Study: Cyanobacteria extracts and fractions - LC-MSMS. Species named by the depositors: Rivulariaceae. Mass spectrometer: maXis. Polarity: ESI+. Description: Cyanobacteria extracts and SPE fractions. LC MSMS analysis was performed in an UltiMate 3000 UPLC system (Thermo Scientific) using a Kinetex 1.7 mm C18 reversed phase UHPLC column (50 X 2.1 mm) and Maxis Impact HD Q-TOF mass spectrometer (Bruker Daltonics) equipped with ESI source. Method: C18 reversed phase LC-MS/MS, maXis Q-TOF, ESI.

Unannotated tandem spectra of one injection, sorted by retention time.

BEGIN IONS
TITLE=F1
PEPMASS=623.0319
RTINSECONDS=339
623.0319 100
540.0036 87
477.9846 35
558.0139 30
393.9631 21
475.9888 19
455.9821 17
413.9706 12
415.9669 12
541.0074 11
331.9435 10
351.9500 8
289.9310 7
457.9778 5
329.9478 4
478.9840 4
END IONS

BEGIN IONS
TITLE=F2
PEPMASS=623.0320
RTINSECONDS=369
623.0320 100
540.0040 87
477.9846 33
558.0128 25
475.9908 21
393.9619 19
455.9826 15
415.9658 14
413.9709 13
541.0063 10
331.9426 10
351.9508 9
457.9798 6
289.9293 6
395.9603 4
373.9574 4
269.9223 4
478.9854 4
353.9467 4
329.9460 4
END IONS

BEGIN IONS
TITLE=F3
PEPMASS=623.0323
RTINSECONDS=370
623.0320 100
540.0034 87
477.9840 34
558.0146 27
393.9633 21
455.9824 19
475.9889 18
415.9668 12
413.9705 10
331.9431 10
541.0020 8
351.9507 7
457.9765 5
289.9315 5
478.9850 4
353.9457 4
125.9660 4
333.9402 4
290.9156 4
END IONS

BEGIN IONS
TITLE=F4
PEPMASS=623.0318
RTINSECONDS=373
623.0322 100
540.0037 91
477.9836 31
558.0140 29
475.9899 19
393.9630 17
455.9819 15
413.9703 14
331.9424 12
415.9657 11
541.0049 9
289.9300 8
351.9503 8
478.9854 5
457.9772 4
395.9631 4
290.9148 4
353.9474 4
373.9550 4
269.9231 4
287.9369 4
END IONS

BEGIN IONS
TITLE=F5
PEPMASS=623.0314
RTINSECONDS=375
623.0317 100
540.0038 80
477.9847 31
558.0160 28
393.9631 21
455.9820 17
475.9900 17
413.9694 12
331.9429 11
415.9662 10
541.0076 10
351.9514 8
289.9311 6
457.9777 5
373.9562 4
311.9363 4
269.9229 4
287.9353 4
END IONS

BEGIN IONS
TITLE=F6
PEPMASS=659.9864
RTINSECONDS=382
576.1980 100
516.2112 66
517.2141 25
542.1931 24
532.2063 17
577.2010 17
515.2102 16
559.1982 15
541.1813 14
543.1979 14
531.1995 12
604.1945 10
591.2150 9
603.1869 8
635.2167 7
483.1728 6
560.1985 6
528.1760 6
200.9310 5
514.1987 5
320.9019 5
592.2244 4
657.2988 4
END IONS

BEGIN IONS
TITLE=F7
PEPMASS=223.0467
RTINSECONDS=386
208.9943 100
190.9819 80
207.0155 41
209.9973 21
169.0149 11
189.0035 8
192.9774 7
210.9956 7
170.9893 6
END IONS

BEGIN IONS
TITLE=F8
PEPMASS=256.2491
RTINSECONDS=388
256.2487 100
102.0632 30
88.0459 19
74.0285 9
76.9012 5
186.1678 5
144.1165 5
81.0398 5
END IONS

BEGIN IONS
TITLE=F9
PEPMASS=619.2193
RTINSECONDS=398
540.0035 100
532.2084 52
619.2194 48
472.2208 47
477.9853 41
558.0153 34
393.9641 24
475.9869 23
533.2119 21
473.2252 17
455.9821 16
413.9696 15
498.2014 14
499.2076 14
497.1953 12
488.2144 12
331.9437 11
415.9671 10
351.9523 9
559.1971 9
534.2209 8
515.2073 8
289.9300 7
541.0084 7
471.2135 7
487.2105 7
474.2321 6
353.9482 5
END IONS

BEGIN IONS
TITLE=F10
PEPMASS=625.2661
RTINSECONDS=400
622.0290 100
623.0316 28
625.2657 27
538.2557 16
540.0036 12
565.2432 9
566.2480 7
539.2587 6
477.9840 5
521.2518 4
END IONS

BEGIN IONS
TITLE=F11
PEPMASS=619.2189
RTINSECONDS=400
540.0037 100
534.2238 80
532.2090 78
472.2217 70
474.2365 67
619.2186 58
477.9857 39
473.2263 37
558.0153 32
533.2119 28
499.2086 27
535.2278 22
393.9632 22
475.2404 21
498.1996 21
455.9818 21
500.2174 20
497.1929 20
475.9892 20
488.2167 18
490.2324 17
415.9677 16
489.2220 15
413.9713 14
331.9439 13
471.2140 12
515.2028 12
487.2080 11
END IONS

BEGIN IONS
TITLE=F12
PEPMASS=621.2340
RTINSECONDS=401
540.0042 100
534.2235 57
474.2370 47
621.2351 46
477.9867 39
558.0148 36
532.2096 30
472.2201 26
475.9891 23
619.2178 22
455.9825 21
535.2272 21
393.9645 20
473.2269 19
500.2149 17
475.2413 16
499.2075 15
490.2312 15
413.9709 14
415.9673 14
533.2119 12
331.9428 11
498.2029 10
541.0068 9
538.2559 9
561.2101 8
488.2169 8
489.2238 8
END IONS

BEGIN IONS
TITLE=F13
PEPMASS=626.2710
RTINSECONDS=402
623.0317 100
624.0346 32
541.0040 10
538.2568 8
626.2696 7
565.2425 6
540.0034 5
521.2518 4
622.0245 4
END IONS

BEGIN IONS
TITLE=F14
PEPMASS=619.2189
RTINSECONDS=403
540.0038 100
477.9839 40
558.0151 34
393.9632 22
475.9899 22
455.9828 20
413.9691 13
415.9652 13
532.2078 13
331.9437 12
472.2217 12
534.2227 11
541.0071 10
474.2362 9
351.9496 9
619.2173 8
289.9301 7
333.9388 7
457.9776 7
473.2239 6
498.1988 6
395.9605 5
533.2147 5
353.9468 5
499.2105 4
291.9270 4
391.9687 4
373.9581 4
END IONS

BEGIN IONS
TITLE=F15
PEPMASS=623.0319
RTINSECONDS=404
623.0316 100
540.0031 93
477.9843 38
558.0150 30
393.9633 23
475.9897 20
455.9825 19
415.9664 14
413.9696 13
331.9435 12
541.0042 10
351.9521 8
289.9303 6
457.9768 6
269.9239 5
391.9673 5
353.9456 5
474.2373 5
621.2327 5
291.9254 4
311.9356 4
395.9602 4
287.9344 4
329.9471 4
END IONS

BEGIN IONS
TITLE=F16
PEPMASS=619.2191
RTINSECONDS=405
540.0034 100
477.9844 36
558.0142 33
475.9888 21
393.9631 21
455.9813 19
415.9668 13
413.9713 13
331.9432 9
534.2208 8
619.2198 8
532.2091 6
541.0065 6
351.9492 6
474.2389 5
457.9792 5
472.2209 5
289.9296 5
353.9460 4
395.9595 4
END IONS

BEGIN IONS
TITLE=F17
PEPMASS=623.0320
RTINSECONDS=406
623.0322 100
540.0031 89
477.9852 33
558.0142 28
393.9624 20
475.9893 20
455.9826 16
415.9660 14
413.9698 12
331.9420 9
541.0052 9
351.9507 7
457.9767 5
289.9298 5
311.9357 4
373.9553 4
353.9461 4
478.9792 4
291.9254 4
274.9185 4
END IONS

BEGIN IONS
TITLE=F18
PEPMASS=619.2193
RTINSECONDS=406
540.0044 100
477.9854 34
558.0164 34
393.9629 19
475.9885 18
455.9820 16
415.9662 12
541.0082 11
331.9423 10
413.9691 9
351.9499 7
289.9304 6
353.9486 5
457.9784 5
619.2155 5
END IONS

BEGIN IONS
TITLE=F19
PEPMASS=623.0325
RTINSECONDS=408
623.0318 100
540.0044 91
477.9845 34
558.0151 31
393.9634 22
475.9886 20
455.9825 17
413.9689 13
415.9657 12
541.0062 11
331.9436 8
351.9514 8
457.9776 6
289.9316 6
353.9466 5
333.9388 5
329.9485 5
290.9149 4
373.9538 4
395.9586 4
287.9332 4
END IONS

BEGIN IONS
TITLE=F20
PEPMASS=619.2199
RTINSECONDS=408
540.0032 100
477.9851 38
558.0155 31
475.9895 25
393.9643 22
455.9821 18
413.9697 12
415.9655 12
541.0060 11
331.9433 11
351.9515 10
289.9282 7
353.9460 6
329.9500 5
373.9590 5
391.9684 5
457.9761 4
532.2086 4
END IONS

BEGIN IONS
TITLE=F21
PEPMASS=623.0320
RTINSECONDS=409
623.0316 100
540.0046 92
477.9860 36
558.0142 27
475.9903 23
393.9635 21
455.9827 19
413.9695 12
415.9661 12
541.0080 11
331.9423 10
351.9515 7
457.9774 6
289.9303 6
395.9608 6
373.9542 5
329.9465 4
353.9471 4
559.0148 4
END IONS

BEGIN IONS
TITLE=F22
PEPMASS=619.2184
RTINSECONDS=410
540.0037 100
477.9863 41
558.0140 32
475.9906 22
393.9619 22
455.9815 21
413.9698 15
331.9422 12
415.9682 9
541.0055 8
351.9501 7
353.9479 6
289.9316 6
457.9781 6
269.9232 5
395.9576 4
373.9640 4
559.0168 4
END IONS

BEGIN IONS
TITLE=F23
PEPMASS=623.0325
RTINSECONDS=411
623.0316 100
540.0040 83
477.9843 35
558.0152 26
393.9630 19
475.9891 18
455.9831 15
415.9657 11
413.9697 11
541.0064 10
331.9427 10
351.9509 7
457.9778 5
478.9856 5
269.9239 4
289.9292 4
559.0176 4
287.9363 4
333.9390 4
END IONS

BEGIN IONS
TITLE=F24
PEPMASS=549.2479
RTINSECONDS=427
549.2478 100
476.2170 36
521.2542 33
503.2412 27
522.2547 17
477.2186 15
504.2403 9
489.2263 6
461.1928 6
478.2183 4
523.2565 4
493.2606 3
447.1834 3
505.2432 2
331.2077 2
488.2256 2
490.2281 2
462.1919 2
421.2359 2
406.2112 2
404.2036 2
534.2359 2
194.9179 1
448.2180 1
END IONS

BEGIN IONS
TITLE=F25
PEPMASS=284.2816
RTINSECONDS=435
284.2817 100
102.0647 11
88.0453 9
116.0802 4
83.0555 3
240.2486 3
119.0613 3
72.0489 2
71.0546 2
144.1115 2
172.1476 2
214.2013 2
END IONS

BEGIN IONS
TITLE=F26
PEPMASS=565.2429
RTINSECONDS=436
565.2429 100
503.2424 22
521.2529 19
504.2435 13
537.2477 8
493.2562 7
522.2543 7
452.2194 6
492.2089 5
538.2489 5
477.2581 4
505.2474 3
506.2263 2
453.2203 2
494.2618 2
420.2230 2
463.1756 2
478.2452 2
421.2283 1
539.2462 1
488.2180 1
563.2250 1
184.8710 1
405.2093 1
464.1755 1
563.1259 1
477.1896 1
475.2466 1
END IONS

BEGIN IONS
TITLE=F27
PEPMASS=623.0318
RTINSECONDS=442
623.0314 100
540.0042 82
477.9842 30
558.0139 26
393.9648 17
455.9816 16
475.9902 15
415.9684 12
413.9717 11
331.9435 10
541.0073 9
351.9508 6
289.9293 6
457.9775 4
269.9244 4
END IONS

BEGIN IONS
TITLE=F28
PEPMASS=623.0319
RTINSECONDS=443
623.0314 100
540.0035 80
477.9857 30
558.0143 24
475.9898 18
393.9639 16
455.9818 15
415.9659 10
413.9693 10
331.9439 9
541.0048 9
351.9504 6
289.9302 5
457.9764 4
395.9584 4
373.9557 4
290.9150 4
291.9255 3
END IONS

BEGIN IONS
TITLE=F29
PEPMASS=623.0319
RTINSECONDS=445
623.0323 100
540.0049 86
477.9859 31
558.0154 28
475.9908 20
393.9638 18
455.9823 16
413.9693 13
415.9673 11
541.0075 10
331.9454 8
351.9506 8
289.9295 6
457.9781 5
125.9661 4
373.9552 4
333.9400 4
END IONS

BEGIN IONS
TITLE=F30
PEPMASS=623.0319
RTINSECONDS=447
623.0314 100
540.0038 84
477.9856 32
558.0156 32
475.9905 21
393.9629 18
455.9814 16
413.9684 11
541.0068 10
331.9427 10
415.9669 9
351.9505 6
457.9786 5
289.9313 5
478.9835 5
269.9246 4
END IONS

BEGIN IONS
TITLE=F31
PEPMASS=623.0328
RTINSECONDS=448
623.0311 100
540.0045 85
477.9861 32
558.0144 30
475.9881 20
393.9640 19
413.9705 15
455.9804 13
415.9674 12
331.9432 11
541.0074 9
351.9517 7
289.9305 6
353.9451 5
269.9238 4
478.9865 4
290.9165 4
END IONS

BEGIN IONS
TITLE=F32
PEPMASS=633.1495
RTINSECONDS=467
633.1507 100
184.8690 5
329.2333 4
346.7795 3
284.8050 2
158.9435 2
341.1510 2
140.0450 2
226.9346 2
363.0089 2
END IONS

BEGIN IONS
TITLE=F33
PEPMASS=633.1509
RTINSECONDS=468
633.1503 100
184.8701 2
357.0576 1
226.8642 1
301.0493 1
223.0490 1
266.9851 1
294.8538 1
285.0017 1
284.8005 1
200.8471 1
372.0893 1
300.0486 1
END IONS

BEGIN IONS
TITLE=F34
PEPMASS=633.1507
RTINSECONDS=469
633.1509 100
357.0578 2
346.7802 1
184.8699 1
223.0471 1
356.0616 1
355.0598 1
225.0456 1
299.0510 1
226.9332 1
END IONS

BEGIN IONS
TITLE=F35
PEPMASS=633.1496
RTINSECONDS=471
633.1488 100
184.8685 9
294.8564 7
346.7858 6
158.9445 6
446.7127 4
226.9354 4
226.8587 3
284.8027 3
347.1712 2
354.2650 2
END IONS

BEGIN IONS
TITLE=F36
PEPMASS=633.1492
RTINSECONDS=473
633.1519 100
184.8703 9
226.8609 6
346.7855 5
200.9294 5
158.9426 4
362.8447 3
446.7073 3
293.1929 3
300.0575 3
186.8936 3
END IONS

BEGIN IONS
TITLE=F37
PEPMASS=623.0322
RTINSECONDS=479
623.0317 100
540.0036 89
477.9848 36
558.0156 24
475.9897 20
393.9634 18
455.9820 13
413.9703 13
415.9666 9
541.0054 9
331.9440 9
351.9503 7
457.9775 7
289.9312 4
373.9572 4
269.9253 4
END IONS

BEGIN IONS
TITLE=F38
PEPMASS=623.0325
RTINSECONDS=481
623.0326 100
540.0038 76
477.9850 32
558.0158 24
393.9640 16
455.9821 15
475.9895 13
415.9656 11
413.9698 9
541.0073 8
331.9422 8
351.9520 7
457.9792 4
END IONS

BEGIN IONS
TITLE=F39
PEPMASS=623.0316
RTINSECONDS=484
623.0320 100
540.0039 79
477.9850 29
558.0170 24
475.9884 16
393.9638 15
455.9823 12
413.9710 10
415.9706 8
541.0076 8
331.9439 7
351.9507 6
289.9312 5
END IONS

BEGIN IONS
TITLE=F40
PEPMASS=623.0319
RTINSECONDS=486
623.0312 100
540.0038 78
477.9848 28
558.0157 26
475.9890 16
393.9626 16
455.9821 14
413.9713 11
415.9657 10
351.9506 9
541.0067 7
289.9329 7
331.9442 7
457.9775 6
373.9527 4
269.9239 4
END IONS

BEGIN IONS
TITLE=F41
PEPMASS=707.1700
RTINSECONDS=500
707.1707 100
184.8699 4
200.9370 3
356.0613 2
357.0535 2
361.0129 2
346.7816 2
301.0489 2
355.0571 2
284.7955 2
300.0522 1
446.7166 1
252.8629 1
226.9330 1
543.2426 1
73.0150 1
282.0393 1
175.0163 1
285.7976 1
345.0631 1
358.0548 1
342.7626 1
507.6957 1
END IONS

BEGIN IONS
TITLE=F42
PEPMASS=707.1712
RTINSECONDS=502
707.1707 100
184.8710 2
356.0565 1
357.0584 1
299.0498 1
223.0469 1
355.0564 1
284.7987 1
225.0265 1
300.0570 1
360.0164 1
361.0202 1
341.0065 1
200.9390 1
END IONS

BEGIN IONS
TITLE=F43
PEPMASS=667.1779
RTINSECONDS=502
359.0194 100
239.0802 40
429.0818 36
284.7999 33
225.0263 31
341.0070 30
284.9968 30
361.0163 30
622.0300 28
167.0332 24
355.0604 23
299.0482 22
360.0207 21
343.0034 18
356.0594 18
149.0213 17
346.7763 16
342.0107 12
200.9321 12
221.0654 12
184.8689 12
162.8827 11
150.0264 9
240.0815 9
431.0781 7
302.8121 7
623.0268 7
226.0254 7
END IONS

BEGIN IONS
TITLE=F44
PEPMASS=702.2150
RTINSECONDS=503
355.0617 100
223.0474 65
299.0520 50
359.0190 48
284.9973 39
225.0236 36
184.8695 35
356.0595 33
357.0630 32
281.0373 28
371.0957 27
429.0806 25
341.0096 22
167.0343 21
226.9400 21
297.0723 19
346.7782 16
361.0137 15
226.0241 15
224.0459 13
266.9864 13
430.0892 13
73.0155 13
431.0826 13
284.8025 12
286.0043 12
353.7921 12
149.0193 12
END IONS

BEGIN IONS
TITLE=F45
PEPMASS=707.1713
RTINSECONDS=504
707.1701 100
284.8034 10
446.7082 6
200.9312 5
184.8682 4
226.9348 4
300.0624 3
186.8677 3
342.7655 3
352.7938 3
82.9133 3
356.0582 3
347.7831 2
282.8036 2
END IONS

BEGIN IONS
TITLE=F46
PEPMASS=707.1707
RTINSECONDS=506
707.1711 100
184.8694 26
284.8003 22
352.7867 9
341.1989 8
346.7762 8
158.9411 7
446.7128 7
190.8804 6
342.7677 6
357.0586 5
185.8735 5
460.8739 5
END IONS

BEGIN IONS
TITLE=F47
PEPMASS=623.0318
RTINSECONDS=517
623.0319 100
540.0049 84
477.9856 31
558.0145 25
475.9902 21
393.9633 19
455.9833 14
413.9694 13
331.9436 11
415.9660 11
541.0072 10
351.9509 7
289.9322 7
457.9759 5
373.9576 4
353.9471 4
291.9277 4
329.9481 4
395.9594 4
311.9366 4
END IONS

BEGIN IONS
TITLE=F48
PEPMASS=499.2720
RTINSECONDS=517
499.2729 100
184.8699 19
284.8004 8
162.8858 4
163.8829 3
285.8085 3
184.9571 3
497.3582 2
496.3249 2
END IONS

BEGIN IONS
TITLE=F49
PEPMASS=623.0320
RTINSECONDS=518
623.0318 100
540.0041 73
477.9843 29
558.0166 22
475.9918 18
393.9642 16
455.9814 15
413.9683 12
415.9670 9
331.9423 9
541.0081 7
351.9489 6
457.9788 5
269.9238 5
289.9290 5
478.9848 5
333.9420 4
373.9567 4
END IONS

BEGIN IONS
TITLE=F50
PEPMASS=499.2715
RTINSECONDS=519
499.2703 100
284.8029 18
184.8690 16
162.8853 10
90.9485 6
158.9402 5
226.9383 5
346.7776 5
252.8589 4
320.8527 4
242.8344 4
190.8820 4
END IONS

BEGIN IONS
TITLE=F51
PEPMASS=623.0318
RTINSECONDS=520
623.0316 100
540.0034 94
477.9844 35
558.0143 33
475.9879 21
393.9637 18
455.9831 18
415.9659 13
413.9706 13
541.0079 11
331.9457 8
289.9297 7
457.9769 6
351.9507 6
478.9843 4
373.9562 4
125.9665 4
END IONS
